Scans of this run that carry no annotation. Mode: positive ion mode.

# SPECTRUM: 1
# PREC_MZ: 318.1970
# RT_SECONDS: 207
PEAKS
80.0541/12 89.0594/100 102.0675/22 124.0805/22
133.0860/99 146.0936/14 155.0995/44 177.1126/61
199.1261/13 221.1388/20

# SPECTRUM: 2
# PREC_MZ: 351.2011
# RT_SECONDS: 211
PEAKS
89.0591/100 133.0860/66 134.0867/20 144.0777/83
166.0918/84 177.1133/33 188.1032/32 210.1157/21
221.1377/21 232.1269/22

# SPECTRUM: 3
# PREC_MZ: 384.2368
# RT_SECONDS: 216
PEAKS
89.0597/53 102.0677/23 124.0809/15 133.0860/100
146.0945/13 155.0991/32 168.1050/9 177.1134/58
199.1264/22 221.1389/14

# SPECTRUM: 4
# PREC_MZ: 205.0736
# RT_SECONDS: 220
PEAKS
137.0565/4 148.9830/3 171.0579/3 173.0102/4
176.0225/3 178.0699/10 179.0750/4 187.0241/4
188.0543/5 205.0738/100

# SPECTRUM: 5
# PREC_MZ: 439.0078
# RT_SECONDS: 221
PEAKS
86.9951/22 89.0097/79 133.0119/100 143.9965/47
165.9977/32 177.0134/36 187.9985/62 209.9973/37
221.0168/29 232.0024/43

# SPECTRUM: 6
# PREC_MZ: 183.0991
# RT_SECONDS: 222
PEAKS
156.0958/100 157.0972/10 183.0992/95

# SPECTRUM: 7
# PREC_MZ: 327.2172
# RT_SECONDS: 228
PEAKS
97.0999/56 125.0962/73 139.1158/50 141.0924/70
143.1068/100 285.2775/49 291.1930/51 293.1738/47
309.1699/59 327.2138/59

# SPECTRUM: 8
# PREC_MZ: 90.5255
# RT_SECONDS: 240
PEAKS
79.0182/93 79.0871/3 80.0181/9 87.0041/10
88.0224/100 88.0662/2 88.0829/3

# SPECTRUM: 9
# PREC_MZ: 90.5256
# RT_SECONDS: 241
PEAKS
79.0180/62 80.4401/11 81.5243/15 82.5381/6
85.5195/11 87.4144/6 88.0230/100 88.5256/30
89.0222/15 90.5276/30

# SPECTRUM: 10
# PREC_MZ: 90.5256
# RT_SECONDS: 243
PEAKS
79.0174/35 80.0145/4 80.0358/6 83.0138/3
88.0233/100 88.0456/5 89.0217/4

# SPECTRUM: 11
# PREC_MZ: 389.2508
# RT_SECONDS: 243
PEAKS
125.0989/3 129.0527/3 174.0685/3 233.0754/3
271.1543/3 366.0791/4 381.1962/3 387.2353/8
387.6986/3 389.2519/100

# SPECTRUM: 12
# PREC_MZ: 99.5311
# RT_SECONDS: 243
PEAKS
82.0145/88 88.0251/100 97.0278/85

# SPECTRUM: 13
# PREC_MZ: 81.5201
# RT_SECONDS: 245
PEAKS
79.0172/100 79.5205/17 79.7657/6

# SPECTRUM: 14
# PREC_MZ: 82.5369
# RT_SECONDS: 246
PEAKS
79.0163/100 80.0323/50 81.0314/57

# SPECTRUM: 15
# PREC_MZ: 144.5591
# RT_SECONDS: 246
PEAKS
82.0241/25 84.9605/100 97.9929/34 98.1040/26
122.0174/54 125.9896/30 128.0182/65 133.0530/45
133.0950/31 143.0523/26

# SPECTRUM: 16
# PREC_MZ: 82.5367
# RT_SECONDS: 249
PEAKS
78.9827/7 79.0176/96 80.0144/64 80.0350/100
80.9526/18

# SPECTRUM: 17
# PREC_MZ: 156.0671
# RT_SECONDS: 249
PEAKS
81.0707/47 95.0846/75 109.0973/74 128.0203/100
134.0530/50 139.0781/71 140.0576/58 141.0585/56
144.0024/50 153.0136/47

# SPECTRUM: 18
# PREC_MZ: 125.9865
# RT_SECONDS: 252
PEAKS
83.0826/22 84.9599/100 84.9816/10 92.0144/10
102.9708/22 109.0630/12 114.0583/13 115.0414/11
122.0321/10 125.9890/18

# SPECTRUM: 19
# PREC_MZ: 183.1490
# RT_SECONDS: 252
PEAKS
134.0693/36 141.9578/39 151.0650/32 156.1375/65
159.9688/45 165.0918/42 172.0818/36 175.0858/40
180.0955/37 183.1470/100

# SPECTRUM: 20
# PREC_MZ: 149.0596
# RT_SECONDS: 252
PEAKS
81.0726/84 97.9908/92 110.0098/85 126.0419/71
128.0204/100 138.0416/70 138.0697/75 139.0596/76
145.0208/79 145.0740/74

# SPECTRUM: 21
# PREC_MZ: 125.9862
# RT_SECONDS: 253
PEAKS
84.9584/100 107.0828/11 110.0076/10 112.9970/12
116.0115/13 116.0543/10 118.0936/10 123.0422/13
124.0473/10 125.9828/10

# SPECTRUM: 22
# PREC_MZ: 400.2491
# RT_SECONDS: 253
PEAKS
109.0642/9 123.0809/8 183.0837/7 210.2235/19
217.1405/8 243.1168/11 255.0972/9 302.2836/100
303.2864/28 400.2534/19

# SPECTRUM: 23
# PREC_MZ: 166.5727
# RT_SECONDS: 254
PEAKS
84.9596/100 101.8549/13 125.9856/92 132.0625/12
135.0539/13 139.0172/12 143.9954/69 162.0066/28
164.0644/12 165.0636/12

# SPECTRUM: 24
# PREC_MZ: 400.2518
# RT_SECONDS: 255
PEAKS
91.0528/4 175.0886/5 189.0459/4 210.2213/10
302.2849/100 303.2877/23 310.1440/5 355.1099/4
398.1562/4 400.2510/26

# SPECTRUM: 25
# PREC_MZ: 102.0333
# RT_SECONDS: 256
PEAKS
79.0173/65 84.9619/6 88.0027/4 88.0230/100
91.0028/4 91.0264/4 92.0410/3 97.0284/29
100.0326/10 102.0325/4

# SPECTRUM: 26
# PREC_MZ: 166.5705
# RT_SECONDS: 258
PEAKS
84.9602/75 97.9906/40 107.0817/15 125.9857/100
133.0501/16 143.9986/54 144.0869/17 155.0028/24
162.0109/24 164.0727/16

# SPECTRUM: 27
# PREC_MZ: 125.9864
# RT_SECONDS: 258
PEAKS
84.9596/100 85.9622/13 97.0620/9 102.9695/9
103.9725/8 107.0850/9 109.0421/12 115.0114/10
124.0519/14 125.9832/14

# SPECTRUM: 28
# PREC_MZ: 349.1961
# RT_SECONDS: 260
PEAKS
175.1100/17 189.0862/15 204.0985/14 237.0773/15
269.1408/23 298.0996/15 304.1057/14 329.6774/14
347.1809/14 349.1971/100

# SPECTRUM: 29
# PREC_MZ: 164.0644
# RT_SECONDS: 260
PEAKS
127.1376/94 130.0164/95 136.0491/90 138.9467/89
140.0574/86 140.9827/100 145.0635/85 151.0593/98
151.0733/95 161.0759/86

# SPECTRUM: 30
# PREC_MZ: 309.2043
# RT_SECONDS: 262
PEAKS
163.1112/88 181.1240/51 189.0411/60 230.1142/56
263.0814/55 273.2003/53 277.1074/71 290.1212/91
291.1923/73 309.2026/100

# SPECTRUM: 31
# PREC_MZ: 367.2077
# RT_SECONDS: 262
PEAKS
172.1315/22 183.1035/19 267.1563/21 275.0799/29
279.1638/23 343.6551/18 344.1712/21 347.1786/20
365.1956/22 367.2082/100

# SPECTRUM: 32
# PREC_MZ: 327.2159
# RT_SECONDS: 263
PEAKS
135.0776/100 153.0929/100 163.1126/76 171.1034/88
190.0952/82 197.0515/86 247.1302/75 250.1336/86
296.1501/78 305.0918/82

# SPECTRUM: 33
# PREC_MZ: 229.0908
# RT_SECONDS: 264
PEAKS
112.9885/21 165.1236/20 171.0997/30 196.0343/20
209.0453/21 210.0877/23 210.1502/23 213.0417/29
227.0554/27 229.0900/100

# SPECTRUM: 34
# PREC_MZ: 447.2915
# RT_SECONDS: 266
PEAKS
125.0969/7 133.0881/6 135.1178/5 269.1280/5
399.1790/5 413.2195/7 415.1605/6 431.2080/5
445.2788/10 447.2913/100

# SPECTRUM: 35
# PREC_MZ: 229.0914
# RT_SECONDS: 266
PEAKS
97.0989/17 125.0989/18 171.1005/26 189.1151/24
209.0474/17 213.0398/30 216.0813/17 220.0721/17
227.0618/25 229.0897/100

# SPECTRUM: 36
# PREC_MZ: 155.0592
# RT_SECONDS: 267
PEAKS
95.0859/100 97.9917/63 107.0829/75 123.0376/79
129.9779/63 133.0650/82 135.0496/74 136.0631/66
137.0714/80 137.1412/80

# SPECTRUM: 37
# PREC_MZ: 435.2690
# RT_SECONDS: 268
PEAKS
89.0591/8 227.0553/8 227.1257/9 252.1273/6
271.1277/7 369.1079/9 387.1157/10 433.2148/11
433.2576/20 435.2710/100

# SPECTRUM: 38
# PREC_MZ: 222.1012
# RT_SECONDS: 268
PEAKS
125.0948/46 149.0227/31 160.0613/29 191.0393/35
201.0447/36 201.0976/33 210.1011/31 213.0943/30
217.0728/30 222.1022/100

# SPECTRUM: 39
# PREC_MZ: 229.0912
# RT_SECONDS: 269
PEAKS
165.0692/14 179.0281/15 195.0317/16 203.0605/17
211.1323/21 216.0903/15 217.0839/27 217.1168/16
227.0609/33 229.0911/100

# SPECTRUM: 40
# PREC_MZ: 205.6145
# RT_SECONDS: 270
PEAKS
95.0846/12 143.0498/11 176.0947/41 183.1491/11
185.0999/46 187.1001/16 193.0981/16 194.1062/100
202.0992/18 203.1123/69

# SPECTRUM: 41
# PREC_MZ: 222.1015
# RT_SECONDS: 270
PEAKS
97.0992/46 131.0003/37 155.0684/33 167.0316/25
209.0494/61 211.0840/40 211.1071/23 213.0974/38
217.1064/24 222.1017/100

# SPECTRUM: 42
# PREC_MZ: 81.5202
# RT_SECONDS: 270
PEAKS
74.9729/18 78.9315/21 79.0179/100 79.5190/22

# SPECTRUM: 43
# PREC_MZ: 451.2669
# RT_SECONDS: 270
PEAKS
175.0883/15 251.1282/14 284.1524/16 333.1621/15
385.1315/16 433.2563/22 434.2532/18 435.2642/14
449.2494/87 451.2658/100

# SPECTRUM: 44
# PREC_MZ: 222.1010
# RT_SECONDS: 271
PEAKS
87.0466/17 125.0940/26 130.9959/14 149.0226/16
181.0545/20 199.0621/24 208.1030/17 209.0518/15
213.0908/20 222.1014/100

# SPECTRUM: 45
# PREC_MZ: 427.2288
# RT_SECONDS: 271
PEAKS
99.0435/16 107.0849/17 127.0750/16 143.1088/18
319.1660/15 353.1551/17 376.2318/22 379.2359/15
409.2484/16 427.2294/100

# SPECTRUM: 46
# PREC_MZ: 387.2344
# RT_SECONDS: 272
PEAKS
97.1002/56 125.0951/71 141.0922/59 266.1358/53
293.2160/51 309.1991/58 369.2339/100 385.2075/52
385.2744/56 387.2345/96

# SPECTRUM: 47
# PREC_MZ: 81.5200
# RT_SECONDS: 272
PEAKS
79.0175/100 79.5183/49

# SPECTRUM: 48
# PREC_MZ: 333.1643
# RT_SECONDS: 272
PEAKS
126.0975/19 135.1162/18 145.0832/24 220.1075/15
231.0623/18 277.1415/22 279.2276/16 281.1429/18
294.0904/24 333.1652/100

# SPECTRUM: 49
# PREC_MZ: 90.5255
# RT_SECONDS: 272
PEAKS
79.0170/38 86.0165/4 86.0755/2 87.8963/3
87.9783/5 88.0228/100

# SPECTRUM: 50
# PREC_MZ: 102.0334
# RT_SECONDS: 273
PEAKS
79.0174/100 80.0144/11 84.9375/8 88.0231/82
88.0959/7 90.9968/10 91.0252/9 97.0285/64
98.0310/10 100.0308/11

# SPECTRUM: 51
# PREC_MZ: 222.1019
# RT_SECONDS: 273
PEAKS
125.0637/28 142.0480/24 146.0518/25 149.0230/100
155.0690/27 189.0947/34 191.0722/28 192.0710/25
201.0784/35 222.1030/57

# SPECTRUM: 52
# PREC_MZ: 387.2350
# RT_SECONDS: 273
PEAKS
127.1091/55 168.0506/47 311.2265/50 332.2045/54
351.2123/60 369.2259/47 385.1680/45 385.2231/63
385.2879/49 387.2329/100

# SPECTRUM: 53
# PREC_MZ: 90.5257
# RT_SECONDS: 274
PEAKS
77.0127/18 79.0185/46 88.0223/100

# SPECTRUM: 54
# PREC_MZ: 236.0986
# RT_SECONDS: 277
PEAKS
101.0619/22 107.0905/25 125.0958/33 164.0695/17
177.1621/20 209.0491/25 213.1001/19 217.1638/18
227.0598/69 236.0998/100

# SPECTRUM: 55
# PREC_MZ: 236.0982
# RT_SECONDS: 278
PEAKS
96.0861/36 97.1002/62 105.0702/33 135.0794/45
156.0540/32 203.1371/32 209.0455/71 227.0570/51
228.1344/39 236.0978/100

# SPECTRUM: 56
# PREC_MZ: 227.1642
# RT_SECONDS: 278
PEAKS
97.0650/40 97.1038/45 99.0480/41 127.1141/44
149.1308/37 163.1439/42 164.0568/37 195.1140/39
209.1529/100 227.1616/59

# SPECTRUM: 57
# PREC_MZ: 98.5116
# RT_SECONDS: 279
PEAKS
87.0040/93 88.0064/83 88.0213/19 89.0089/100
97.0062/77

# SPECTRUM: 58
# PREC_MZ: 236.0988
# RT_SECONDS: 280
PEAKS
93.0681/20 160.0530/23 168.9953/20 191.0366/30
191.1108/23 204.0988/22 209.0456/44 214.0619/22
227.0596/63 236.0969/100

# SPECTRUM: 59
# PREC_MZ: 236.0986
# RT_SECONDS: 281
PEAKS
93.0700/34 135.1164/25 137.0622/18 171.1161/25
173.1375/26 178.1302/25 183.0137/18 192.0878/20
209.0470/29 236.0999/100

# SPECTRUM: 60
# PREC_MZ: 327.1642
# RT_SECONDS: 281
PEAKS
97.1008/35 107.0906/34 131.0841/44 167.1036/28
171.0977/26 291.1945/30 309.1513/34 309.2040/44
325.1706/32 327.1655/100

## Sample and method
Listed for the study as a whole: Homo sapiens, environmental samples
MS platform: maXis
Preparation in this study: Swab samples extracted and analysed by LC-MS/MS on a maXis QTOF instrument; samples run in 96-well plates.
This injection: material: house wall surface
Data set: Amazon skin and environmental samples
Repository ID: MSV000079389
